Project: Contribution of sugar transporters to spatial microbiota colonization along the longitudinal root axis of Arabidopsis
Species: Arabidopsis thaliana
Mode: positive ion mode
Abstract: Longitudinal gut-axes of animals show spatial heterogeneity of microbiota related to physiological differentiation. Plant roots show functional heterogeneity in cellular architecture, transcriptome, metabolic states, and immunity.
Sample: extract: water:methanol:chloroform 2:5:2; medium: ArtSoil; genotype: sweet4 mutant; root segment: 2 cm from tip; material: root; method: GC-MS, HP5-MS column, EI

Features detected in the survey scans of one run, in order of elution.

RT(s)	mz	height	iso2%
965	263.0	2.2e3	-
965	119.0	4.0e3	-
965	287.0	1.5e3	-
965	322.1	1.2e4	-
965	262.1	5.4e3	-
965	91.0	3.9e3	-
965	277.1	3.7e3	-
965	351.1	3.0e3	28
965	278.1	1.4e3	-
965	307.1	8.7e3	-
965	248.0	2.8e3	-
965	334.1	1.8e3	-
966	206.1	7.0e3	-
966	157.0	5.7e3	-
966	229.1	4.9e3	-
966	221.1	4.8e3	-
966	306.1	3.9e3	-
966	273.0	3.5e3	18
966	345.1	2.1e3	-
966	193.0	1.7e3	-
966	117.0	1.2e4	-
966	219.1	9.7e3	-
966	145.0	2.3e3	-
966	247.0	1.9e3	-
966	327.1	1.4e3	-
966	305.1	6.7e3	-
966	143.0	4.5e3	-
966	332.1	3.3e3	-
966	291.1	2.9e3	-
966	230.1	2.5e3	-
966	333.1	2.1e3	-
966	255.0	1.4e3	-
966	243.1	1.1e4	26
966	133.0	1.0e4	-
966	331.1	7.3e3	-
966	231.1	5.4e3	-
966	220.1	5.1e3	-
966	249.0	4.4e3	-
966	203.1	4.3e3	-
966	163.0	4.0e3	29
